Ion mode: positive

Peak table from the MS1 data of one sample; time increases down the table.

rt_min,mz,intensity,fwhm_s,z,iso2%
15.79,521.500,4.1e1,6,-,-
15.79,356.205,2.4e1,4,-,-
15.80,496.494,8.2e1,5,-,-
15.80,144.988,7.5e1,7,-,-
15.80,549.530,6.9e1,5,-,-
15.80,698.672,6.0e1,10,-,-
15.80,535.505,4.9e1,2,-,-
15.80,629.570,4.6e1,6,-,-
15.80,716.716,4.5e1,5,-,-
15.80,713.669,3.7e1,6,-,-
15.80,339.345,3.3e1,3,-,-
15.80,473.222,3.3e1,5,-,-
15.80,165.999,2.5e1,4,-,-
15.80,738.749,2.1e1,4,-,-
15.80,466.284,2.0e1,4,-,-
15.80,529.256,9.8e1,5,-,-
15.80,512.522,9.0e1,5,-,-
15.80,508.505,9.0e1,4,-,-
15.80,633.613,7.4e1,6,-,-
15.80,700.690,4.8e1,5,-,-
15.80,544.497,4.4e1,4,-,-
15.80,730.736,3.6e1,5,-,-
15.81,588.559,1.3e2,28,-,-
15.81,652.674,1.1e2,3,-,-
15.81,638.654,1.0e2,3,-,-
15.81,575.547,6.0e1,6,-,-
15.81,625.662,5.6e1,4,-,-
15.81,671.635,4.2e1,11,-,-
15.82,591.574,8.6e1,10,-,-
15.82,561.535,6.0e1,4,-,-
15.82,393.300,1.4e1,3,-,-
15.83,139.993,1.1e2,13,-,-
15.83,630.603,1.1e2,6,-,-
15.83,607.612,9.2e1,10,-,-
15.83,546.508,9.1e1,7,-,-
15.83,619.612,8.2e1,14,-,-
15.83,563.541,8.0e1,6,-,-
15.84,526.538,1.1e2,25,-,-
15.84,600.555,8.6e1,9,-,-
15.84,628.588,8.2e1,5,-,-
15.84,642.603,7.9e1,10,-,-
15.84,482.465,6.4e1,4,-,-
15.84,140.999,6.4e1,8,-,-
15.85,586.542,8.2e1,11,-,-
15.85,539.541,7.5e1,12,-,-
15.85,555.565,6.9e1,5,-,-
15.85,686.653,5.9e1,5,-,-
15.85,679.691,4.1e1,5,-,-
15.86,506.481,6.3e1,6,-,-
15.87,666.680,6.7e1,4,-,-
15.87,484.486,5.7e1,5,-,-
15.87,365.109,4.1e1,6,-,-
15.87,223.992,3.5e1,7,-,-
15.87,583.481,1.4e1,4,-,-
15.88,506.267,9.7e1,3,-,-
15.88,633.628,6.9e1,5,-,-
15.89,616.588,1.2e2,5,-,-
15.89,651.674,6.4e1,3,-,-
15.89,142.994,3.4e1,6,-,-
15.89,703.671,3.2e1,4,-,-
15.89,100.011,2.7e1,10,-,-
15.89,115.967,1.8e1,5,-,-
15.90,540.551,1.3e2,9,-,-
15.90,660.650,1.2e2,5,-,-
15.90,581.588,9.4e1,12,-,-
15.90,672.648,6.9e1,4,-,-
15.90,561.528,6.3e1,7,-,-
15.90,558.498,5.5e1,4,-,-
15.90,663.669,5.3e1,6,-,-
15.90,734.726,3.9e1,8,-,-
15.91,522.507,1.0e2,4,-,-
15.91,466.402,3.7e1,4,-,-
15.91,103.955,1.4e1,5,-,-
15.91,529.247,7.4e1,6,-,-
15.91,569.592,7.3e1,8,-,-
15.91,625.619,4.9e1,5,-,-
15.91,473.239,4.2e1,4,-,-
15.92,588.555,1.2e2,3,-,-
15.92,638.659,1.0e2,3,-,-
15.92,635.630,7.5e1,8,-,-
15.92,677.680,6.7e1,5,-,-
15.92,645.618,6.7e1,22,-,-
15.92,547.509,5.4e1,4,-,-
15.92,509.488,4.1e1,6,-,-
15.92,468.458,3.8e1,9,-,-
15.92,718.704,3.5e1,5,-,-
15.92,470.479,3.3e1,5,-,-
15.92,355.287,1.8e1,9,-,-
15.93,482.475,5.2e1,3,-,-
15.93,397.300,4.9e1,5,-,-
15.93,487.370,2.4e1,6,-,-
15.94,567.579,1.1e2,13,-,-
15.94,553.567,9.1e1,8,-,-
15.95,508.493,8.5e1,30,-,-
15.95,702.690,6.3e1,8,-,-
15.95,687.684,4.1e1,6,-,-
15.96,527.239,1.2e2,6,-,-
15.96,647.636,7.2e1,9,-,-
15.96,441.330,4.4e1,5,-,-
15.96,170.101,1.9e1,4,-,-
15.96,560.514,9.1e1,2,-,-
15.96,649.651,8.5e1,5,-,-
15.96,542.558,6.6e1,7,-,-
15.96,146.985,4.3e1,8,-,-
15.96,492.462,3.9e1,6,-,-
15.96,744.707,3.0e1,5,-,-
15.96,697.669,3.0e1,3,-,-
15.96,129.994,1.8e1,9,-,-
15.96,515.423,1.7e1,4,-,-
15.97,596.614,1.2e2,5,-,-
15.97,689.675,4.2e1,4,-,-
15.98,619.602,1.0e2,7,-,-
15.98,546.518,8.4e1,3,-,-
15.98,629.592,5.0e1,3,-,-
15.98,728.718,3.8e1,3,-,-
15.98,112.517,2.7e1,3,-,-
15.98,740.701,2.5e1,3,-,-
15.99,496.489,7.8e1,6,-,-
15.99,589.551,6.5e1,7,-,-
15.99,706.711,5.6e1,7,-,-
15.99,228.202,4.4e1,2,-,-
16.00,624.639,1.2e2,9,-,-
16.00,574.545,1.0e2,7,-,-
16.00,338.344,5.2e1,3,-,-
16.00,718.723,4.9e1,4,-,-
16.01,250.185,1.3e2,5,-,-
16.01,662.675,1.0e2,4,-,-
16.01,520.487,8.0e1,4,-,-
16.01,498.512,7.2e1,11,-,-
16.01,530.439,2.7e1,5,-,-
16.01,685.454,2.2e1,4,-,-
16.02,406.336,1.1e2,10,-,-
16.02,577.545,7.8e1,6,-,-
16.02,447.258,5.3e1,5,-,-
16.02,494.467,5.2e1,5,-,-
16.02,142.992,2.6e1,4,-,-
16.02,493.270,2.3e1,3,-,-
16.02,581.586,9.2e1,7,-,-
16.02,100.510,6.6e1,6,-,-
16.02,659.638,5.7e1,10,-,-
16.02,310.738,5.0e1,2,-,-
16.03,621.614,1.1e2,7,-,-
16.03,674.667,9.0e1,12,-,-
16.03,144.989,8.8e1,5,-,-
16.03,539.538,7.1e1,5,-,-
16.03,680.705,6.2e1,6,-,-
16.04,524.521,1.2e2,7,1,-
16.04,579.568,1.0e2,7,-,-
16.04,678.693,8.0e1,8,-,-
16.04,640.627,6.9e1,5,-,-
16.04,532.499,6.0e1,5,-,-
16.05,651.655,6.3e1,5,-,-
16.05,643.607,6.1e1,3,-,-
16.06,560.518,9.2e1,3,1,-
16.06,143.964,6.9e1,11,-,-
16.06,655.610,3.6e1,4,-,-
16.07,567.581,9.8e1,3,-,-
16.07,577.558,7.4e1,5,-,-
16.07,480.457,4.2e1,3,-,-
16.07,726.701,3.0e1,6,-,-
16.07,362.935,2.4e1,6,-,-
16.07,540.554,1.1e2,6,-,-
16.07,624.651,1.1e2,4,-,-
16.07,512.521,8.4e1,5,-,-
16.07,598.609,7.9e1,4,-,-
16.07,680.690,7.5e1,4,-,-
16.07,551.544,7.4e1,2,-,-
16.07,656.633,6.6e1,3,-,-
16.07,481.450,2.7e1,4,-,-
16.07,136.030,2.1e1,2,-,-
16.08,548.519,1.1e2,10,-,-
16.08,510.510,9.7e1,12,-,-
16.08,591.571,8.9e1,6,-,-
16.08,583.604,7.9e1,9,-,-
16.08,637.641,7.9e1,10,-,-
16.08,572.530,7.0e1,10,-,-
16.08,513.512,3.7e1,3,-,-
16.08,683.620,2.9e1,8,-,-
16.08,595.192,2.2e1,4,-,-
16.09,616.585,1.2e2,20,-,-
16.09,660.654,1.2e2,10,-,-
16.09,569.588,8.0e1,18,-,-
16.09,546.505,7.7e1,6,-,-
16.09,659.641,6.6e1,3,-,-
16.09,504.460,3.4e1,8,-,-
16.09,145.955,2.0e1,3,-,-
16.10,650.665,1.3e2,17,-,-
16.10,588.554,1.2e2,12,-,-
16.10,522.513,1.2e2,9,-,-
16.10,581.595,9.2e1,6,-,-
16.10,619.602,8.7e1,4,-,-
16.10,482.479,5.8e1,4,-,-
16.10,494.475,5.7e1,6,-,-
16.10,714.692,5.1e1,4,-,-
16.10,587.521,4.6e1,5,-,-
16.10,111.522,4.3e1,7,-,-
16.10,543.480,2.6e1,3,-,-
16.10,505.473,2.1e1,5,-,-
16.11,638.661,1.1e2,4,-,-
16.11,560.524,8.9e1,3,-,-
